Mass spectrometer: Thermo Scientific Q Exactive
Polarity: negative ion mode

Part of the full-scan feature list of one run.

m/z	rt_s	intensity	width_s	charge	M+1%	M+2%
141.956	1040	3.1e5	4	-	-	-
612.002	1041	5.3e5	2	-	-	-
665.484	1041	4.7e5	3	-	-	-
595.492	1041	3.5e5	3	-	-	-
551.441	1041	3.2e5	4	-	-	-
878.961	1041	2.5e5	5	-	-	-
561.976	1041	4.6e5	3	-	-	-
644.975	1041	6.0e5	5	-	-	-
788.491	1041	5.0e5	3	-	-	-
225.995	1041	4.1e5	3	-	-	-
919.988	1041	3.4e5	3	-	-	-
494.995	1041	2.9e5	5	-	-	-
967.969	1041	2.8e5	4	-	-	-
222.892	1042	9.2e5	7	-	-	-
140.889	1042	8.7e5	5	-	-	-
304.819	1042	8.3e5	7	-	-	-
860.938	1042	2.7e5	7	-	-	-
762.962	1042	1.1e6	37	-	-	-
386.734	1042	4.7e5	7	-	-	-
755.976	1042	4.2e5	1	-	-	-
636.018	1042	3.3e5	2	-	-	-
626.945	1042	3.0e5	3	-	-	-
180.932	1042	2.9e5	17	-	-	-
471.986	1042	2.8e5	5	-	-	-
963.974	1042	2.7e5	2	-	-	-
750.981	1042	1.5e6	14	-	-	-
926.967	1042	1.0e6	13	-	-	-
550.950	1042	5.0e5	5	-	-	-
747.488	1042	4.8e5	3	-	-	-
673.029	1042	3.9e5	6	-	-	-
792.980	1042	3.6e5	2	-	-	-
841.472	1042	3.6e5	3	-	-	-
652.963	1042	3.1e5	1	-	-	-
802.953	1042	3.0e5	5	-	-	-
815.017	1042	2.6e5	3	-	-	-
932.026	1043	4.8e5	4	2	78	-
741.006	1043	4.3e5	8	-	-	-
677.466	1043	3.3e5	4	-	-	-
744.013	1043	2.9e5	2	-	-	-
736.009	1043	2.9e5	3	-	-	-
682.024	1043	2.6e5	2	-	-	-
851.027	1043	4.7e5	2	-	-	-
139.730	1043	3.5e5	2	-	-	-
709.979	1044	1.6e6	40	-	-	-
583.482	1044	6.2e5	5	-	-	-
699.000	1044	5.1e5	1	-	-	-
810.025	1044	4.5e5	2	-	-	-
387.316	1044	4.3e5	5	-	-	-
262.955	1044	4.1e5	2	-	-	-
142.321	1044	3.1e5	1	-	-	-
591.993	1044	3.1e5	3	-	-	-
82.003	1044	7.2e5	2	-	-	-
493.492	1044	5.8e5	2	-	-	-
534.994	1044	5.2e5	3	-	-	-
733.014	1044	3.8e5	2	-	-	-
688.975	1044	3.1e5	5	-	-	-
141.235	1044	5.7e5	3	-	-	-
674.037	1044	5.6e5	6	-	-	-
100.010	1044	3.9e5	2	-	-	-
887.031	1044	2.6e5	6	-	-	-
265.017	1044	6.2e5	4	-	-	-
870.492	1044	3.8e5	2	-	-	-
874.989	1044	2.9e5	2	-	-	-
911.995	1044	2.8e5	4	-	-	-
659.002	1045	5.1e5	6	-	-	-
770.947	1045	4.0e5	5	-	-	-
509.988	1045	3.7e5	7	-	-	-
718.965	1045	3.3e5	4	-	-	-
964.476	1045	3.2e5	3	-	-	-
956.489	1045	3.1e5	3	-	-	-
210.000	1045	3.0e5	12	-	-	-
767.984	1045	2.3e5	5	-	-	-
78.959	1045	8.9e5	5	-	-	-
769.023	1045	3.7e5	2	-	-	-
845.467	1045	3.2e5	3	-	-	-
940.517	1045	2.6e5	2	-	-	-
723.025	1045	3.7e5	2	-	-	-
630.960	1045	2.7e5	7	-	-	-
223.147	1046	8.8e5	5	-	-	-
747.488	1046	8.2e5	4	-	-	-
106.041	1046	6.1e5	2	-	-	-
612.503	1046	4.3e5	4	-	-	-
222.909	1046	3.3e5	2	-	-	-
695.006	1046	3.3e5	2	-	-	-
305.227	1046	8.0e5	5	-	-	-
758.968	1046	7.5e5	15	2	50	-
874.486	1046	3.9e5	1	-	-	-
606.971	1046	2.8e5	4	-	-	-
516.952	1046	2.5e5	3	-	-	-
82.003	1046	7.0e5	2	-	-	-
365.964	1046	4.2e5	2	-	-	-
562.972	1046	3.9e5	4	-	-	-
904.983	1046	3.3e5	3	-	-	-
471.985	1046	2.8e5	2	-	-	-
554.015	1047	5.1e5	8	-	-	-
694.505	1047	5.1e5	2	-	-	-
669.978	1047	3.0e5	5	-	-	-
468.640	1047	2.2e5	4	-	-	-
791.982	1047	1.3e6	33	-	-	-
222.892	1047	9.2e5	4	-	-	-
602.977	1047	6.4e5	4	-	-	-
255.233	1047	3.4e5	2	-	-	-
226.028	1047	3.1e5	5	-	-	-
665.485	1048	8.7e5	4	-	-	-
390.034	1048	5.7e5	7	-	-	-
386.731	1048	4.5e5	2	-	-	-
759.965	1048	4.1e5	2	-	-	-
361.993	1048	3.6e5	2	-	-	-
823.012	1048	3.6e5	2	-	-	-
882.474	1048	3.5e5	4	-	-	-
544.941	1048	3.3e5	2	-	-	-
811.950	1048	3.3e5	4	-	-	-
788.992	1048	3.1e5	1	-	-	-
870.993	1048	2.9e5	6	-	-	-
808.984	1048	2.0e5	2	-	-	-
788.490	1048	8.3e5	1	-	-	-
776.510	1048	6.9e5	2	-	-	-
429.024	1048	4.7e5	9	-	-	-
728.022	1048	4.1e5	5	-	-	-
885.966	1048	4.0e5	3	-	-	-
166.984	1048	3.4e5	3	-	-	-
125.993	1048	2.6e5	3	-	-	-
469.343	1048	2.1e5	5	-	-	-
594.963	1048	5.1e5	2	-	-	-
713.970	1048	4.6e5	2	-	-	-
942.941	1048	4.5e5	2	-	-	-
892.028	1048	2.8e5	3	-	-	-
305.857	1048	2.5e5	15	-	-	-
522.012	1048	5.2e5	2	-	-	-
781.003	1049	5.0e5	4	-	-	-
511.027	1049	3.6e5	3	-	-	-
157.123	1049	3.3e5	3	-	-	-
832.984	1049	9.6e5	17	-	-	-
305.227	1049	8.5e5	4	-	-	-
796.960	1049	5.1e5	6	-	-	-
605.017	1049	5.0e5	5	-	-	-
631.969	1049	4.6e5	1	-	-	-
616.997	1049	4.4e5	6	-	-	-
561.975	1049	4.3e5	4	-	-	-
606.998	1049	4.1e5	2	-	-	-
486.983	1049	3.7e5	5	-	-	-
650.987	1049	3.7e5	2	-	-	-
223.148	1049	9.7e5	4	-	-	-
874.486	1049	7.4e5	1	-	-	-
955.987	1049	6.4e5	2	-	-	-
977.021	1049	4.9e5	5	-	-	-
911.494	1049	4.5e5	3	-	-	-
794.965	1049	4.1e5	4	-	-	-
550.623	1049	3.7e5	11	-	-	-
701.992	1049	3.4e5	9	-	-	-
451.989	1049	3.2e5	2	-	-	-
787.989	1050	9.8e5	23	-	-	-
792.482	1050	7.7e5	2	-	-	-
914.985	1050	6.6e5	5	-	-	-
967.969	1050	3.4e5	5	-	-	-
807.958	1050	3.1e5	6	-	-	-
987.014	1050	3.1e5	6	-	-	-
387.318	1050	5.2e5	4	-	-	-
774.977	1050	4.5e5	2	-	-	-
703.012	1050	3.2e5	3	-	-	-
851.026	1050	3.1e5	6	-	-	-
657.498	1050	1.6e6	19	-	-	-
846.031	1050	4.0e5	5	-	-	-
298.932	1050	3.8e5	2	-	-	-
865.999	1050	3.8e5	3	-	-	-
468.641	1050	2.2e5	4	-	-	-
751.482	1051	6.4e5	23	-	-	-
726.980	1051	4.3e5	8	-	-	-
823.009	1051	4.1e5	2	-	-	-
652.962	1051	3.1e5	2	-	-	-
494.970	1051	2.7e5	3	-	-	-
386.737	1051	4.8e5	2	-	-	-
919.984	1051	4.4e5	4	-	-	-
654.004	1051	3.0e5	5	-	-	-
222.892	1051	9.1e5	4	-	-	-
304.817	1051	8.0e5	3	-	-	-
973.528	1051	2.8e5	7	-	-	-
628.478	1051	5.8e5	2	-	-	-
899.512	1051	5.0e5	4	-	-	-
631.969	1051	5.0e5	4	-	-	-
736.008	1051	3.5e5	3	-	-	-
992.995	1051	2.8e5	5	-	-	-
386.785	1052	1.5e6	14	1	10	-
143.023	1052	1.0e6	51	-	-	-
869.991	1052	7.2e5	20	1	19	-
468.707	1052	7.0e5	15	-	-	-
840.969	1052	6.9e5	3	-	-	-
747.488	1052	6.2e5	2	2	68	-
624.484	1052	6.1e5	14	-	-	-
621.999	1052	3.4e5	3	-	-	-
180.042	1052	2.9e5	5	-	-	-
633.982	1052	2.9e5	1	-	-	-
283.962	1052	2.7e5	5	-	-	-
127.997	1052	1.4e6	22	-	-	-
82.003	1052	7.5e5	3	-	-	-
755.976	1052	5.9e5	12	-	-	-
635.963	1052	5.8e5	5	-	-	-
881.972	1052	5.8e5	8	-	-	-
951.993	1052	5.7e5	3	-	-	-
653.505	1052	5.1e5	5	-	-	-
822.980	1052	4.1e5	2	-	-	-
886.468	1052	3.7e5	1	-	-	-
595.492	1052	3.6e5	5	-	-	-
863.008	1052	3.5e5	3	-	-	-
645.475	1052	3.3e5	2	-	-	-
877.978	1052	3.1e5	2	-	-	-
471.986	1052	2.9e5	3	-	-	-
674.949	1052	2.8e5	3	-	-	-
156.929	1052	2.8e5	11	-	-	-
262.877	1052	2.7e5	15	-	-	-
239.997	1052	5.4e5	5	-	-	-
386.731	1052	4.4e5	2	-	-	-
744.014	1052	3.1e5	5	-	-	-
616.497	1053	1.4e6	32	-	-	-
739.501	1053	1.2e6	13	-	-	-
699.000	1053	6.7e5	8	-	-	-
903.507	1053	5.7e5	2	-	-	-
594.961	1053	5.7e5	3	-	-	-
706.986	1053	4.7e5	2	-	-	-
878.962	1053	3.4e5	4	-	-	-
881.049	1053	3.2e5	6	-	-	-
124.002	1053	2.8e5	7	-	-	-
717.966	1053	9.8e5	7	-	-	-
669.479	1053	6.2e5	3	-	-	-
387.320	1053	5.1e5	9	-	-	-
797.543	1053	5.1e5	3	-	-	-
781.004	1053	4.7e5	5	-	-	-
859.014	1053	4.5e5	2	-	-	-
576.974	1053	3.6e5	2	-	-	-
952.996	1053	3.2e5	4	-	-	-
673.997	1053	3.2e5	2	-	-	-
725.953	1053	2.9e5	5	-	-	-
305.229	1054	8.5e5	9	-	-	-
141.967	1054	7.0e5	3	-	-	-
665.985	1054	4.7e5	10	-	-	-
934.953	1054	5.9e5	4	-	-	-
963.973	1054	5.2e5	2	-	-	-
142.324	1054	4.1e5	2	-	-	-
139.730	1054	4.1e5	1	-	-	-
845.965	1054	3.2e5	7	-	-	-
662.010	1054	2.8e5	3	-	-	-
714.956	1054	6.7e5	28	-	-	-
824.997	1054	2.9e5	4	-	-	-
706.487	1055	6.9e5	4	-	-	-
545.973	1055	5.6e5	2	-	-	-
932.528	1055	4.7e5	3	-	-	-
788.491	1055	8.0e5	1	-	-	-
764.529	1055	4.1e5	8	-	-	-
82.003	1055	6.4e5	1	-	-	-
563.515	1055	4.3e5	2	-	-	-
952.495	1055	3.8e5	5	-	-	-
833.985	1055	3.5e5	1	-	-	-
766.956	1055	3.1e5	5	-	-	-
97.027	1055	3.4e5	3	-	-	-
904.983	1055	2.9e5	2	-	-	-
157.054	1056	2.9e5	3	-	-	-
922.974	1056	5.0e5	3	-	-	-
818.010	1056	4.5e5	2	-	-	-
472.037	1056	4.0e5	3	-	-	-
881.049	1056	4.0e5	2	-	-	-
779.964	1056	1.9e5	4	-	-	-
940.012	1056	4.8e5	1	-	-	-
551.447	1056	3.8e5	6	-	-	-
534.994	1056	3.1e5	3	-	-	-
181.088	1056	2.6e5	9	-	-	-
387.272	1057	1.5e6	14	1	8	-
944.008	1057	9.1e5	12	2	61	-
469.357	1057	6.9e5	14	-	-	-
792.483	1057	6.1e5	8	-	-	-
644.974	1057	5.1e5	3	-	-	-
380.935	1057	5.1e5	4	-	-	-
956.489	1057	4.8e5	3	-	-	-
624.983	1057	4.5e5	3	-	-	-
695.006	1057	3.9e5	2	-	-	-
447.968	1057	2.9e5	2	-	-	-
741.007	1057	5.6e5	2	-	-	-
583.482	1057	5.5e5	2	-	-	-
576.999	1057	4.7e5	3	-	-	-
673.973	1057	4.6e5	4	-	-	-
633.540	1057	3.3e5	4	-	-	-
805.530	1057	3.0e5	2	-	-	-
850.024	1057	1.4e6	17	2	62	-
563.013	1057	1.1e6	19	-	-	-
82.003	1057	6.2e5	2	-	-	-
829.991	1057	4.4e5	4	-	-	-
493.492	1057	4.2e5	3	-	-	-
653.505	1057	4.0e5	2	-	-	-
155.033	1057	3.1e5	5	-	-	-
694.005	1058	1.5e6	20	-	-	-
862.004	1058	1.4e6	19	-	-	-
880.047	1058	1.3e6	22	-	-	-
821.505	1058	9.8e5	4	-	-	-
899.012	1058	8.7e5	11	1	14	-
635.992	1058	6.2e5	2	-	-	-
955.988	1058	5.4e5	6	-	-	-
877.979	1058	4.0e5	2	-	-	-
788.989	1058	3.7e5	3	-	-	-
911.994	1058	3.7e5	3	-	-	-
848.958	1058	3.0e5	4	-	-	-
767.983	1058	2.9e5	2	-	-	-
964.474	1058	1.9e5	5	-	-	-
674.038	1058	9.4e5	13	-	-	-
838.043	1058	9.2e5	8	-	-	-
940.516	1058	3.8e5	5	-	-	-
865.999	1058	3.6e5	6	-	-	-
494.996	1058	3.1e5	4	-	-	-
509.988	1058	3.1e5	7	-	-	-
744.013	1058	3.0e5	2	-	-	-
776.509	1058	8.3e5	3	-	-	-
910.993	1058	8.2e5	12	-	-	-
735.507	1058	7.7e5	6	-	-	-
665.486	1058	6.9e5	5	-	-	-
468.710	1058	6.7e5	2	-	-	-
723.026	1058	6.6e5	8	-	-	-
962.049	1058	6.0e5	5	-	-	-
817.510	1058	5.8e5	6	-	-	-
829.491	1058	5.1e5	6	-	-	-
595.492	1058	4.4e5	2	-	-	-
682.026	1058	4.1e5	2	-	-	-
759.470	1058	4.0e5	2	-	-	-
591.993	1058	3.8e5	1	-	-	-
443.997	1058	3.5e5	2	-	-	-
222.893	1059	1.0e6	11	-	-	-
858.011	1059	9.6e5	9	-	-	-
920.046	1059	6.0e5	3	-	-	-
141.235	1059	5.9e5	3	-	-	-
469.360	1059	5.8e5	1	-	-	-
785.016	1059	3.5e5	4	-	-	-
587.475	1059	3.5e5	3	-	-	-
882.473	1059	3.1e5	2	-	-	-
663.001	1059	2.9e5	4	-	-	-
897.499	1059	3.8e5	21	-	-	-
774.977	1059	3.6e5	3	-	-	-
521.970	1059	3.5e5	4	-	-	-
927.970	1059	2.1e5	2	-	-	-
735.007	1060	1.6e6	18	1	31	-
82.003	1060	6.2e5	11	-	-	-
797.543	1060	6.0e5	8	-	-	-
846.031	1060	4.8e5	9	-	-	-
280.979	1060	4.7e5	9	-	-	-
920.547	1060	3.7e5	7	-	-	-
387.312	1060	3.2e5	5	-	-	-
808.983	1060	3.1e5	3	-	-	-
307.997	1060	3.0e5	5	-	-	-
809.524	1060	9.7e5	14	-	-	-
903.507	1060	6.3e5	8	-	-	-
728.023	1060	5.9e5	8	-	-	-
840.970	1060	5.5e5	3	-	-	-
685.976	1060	4.8e5	3	-	-	-
703.013	1060	3.1e5	9	-	-	-
468.641	1060	2.9e5	9	-	-	-
387.272	1060	1.5e6	3	-	-	-
887.031	1060	5.5e5	2	-	-	-
493.492	1060	5.2e5	3	-	-	-
554.040	1060	4.3e5	2	-	-	-
992.997	1060	4.0e5	2	-	-	-
967.969	1060	3.8e5	3	-	-	-
845.966	1060	3.1e5	1	-	-	-
698.500	1061	1.4e6	33	-	-	-
891.526	1061	7.2e5	7	-	-	-
838.544	1061	6.7e5	8	-	-	-
799.047	1061	6.6e5	8	-	-	-
665.984	1061	5.6e5	3	-	-	-
653.505	1061	5.5e5	7	-	-	-
963.975	1061	4.5e5	5	-	-	-
932.527	1061	4.4e5	5	2	68	-
563.515	1061	4.3e5	6	-	-	-
896.021	1061	4.1e5	3	-	-	-
198.976	1061	3.5e5	5	-	-	-
981.015	1061	3.4e5	5	-	-	-
621.009	1061	3.2e5	2	-	-	-
139.731	1061	2.7e5	3	-	-	-
686.519	1061	1.4e6	19	-	-	-
768.523	1061	1.3e6	13	-	-	-
817.010	1061	1.0e6	7	-	-	-
873.986	1061	8.1e5	6	-	-	-
862.506	1061	8.1e5	7	-	-	-
694.506	1061	7.3e5	9	-	-	-
833.486	1061	7.1e5	3	-	-	-
512.987	1061	6.6e5	8	-	-	-
973.028	1061	6.4e5	2	-	-	-
747.489	1061	6.0e5	7	-	-	-
386.736	1061	5.8e5	10	-	-	-
859.012	1061	5.1e5	2	-	-	-
674.540	1061	4.9e5	4	-	-	-
583.982	1061	3.9e5	4	-	-	-
554.490	1061	3.7e5	5	-	-	-
633.539	1061	3.2e5	2	-	-	-
292.003	1061	3.0e5	2	-	-	-
809.023	1061	1.5e6	26	-	-	-
756.040	1061	1.3e6	9	-	-	-
645.518	1061	1.2e6	25	2	46	-
899.513	1061	4.5e5	4	-	-	-
823.011	1061	3.9e5	2	-	-	-
157.123	1061	3.8e5	5	-	-	-
969.035	1061	3.7e5	3	-	-	-
386.785	1062	1.5e6	6	-	-	-
727.521	1062	1.2e6	16	-	-	-
644.975	1062	6.1e5	5	-	-	-
710.480	1062	6.1e5	2	-	-	-
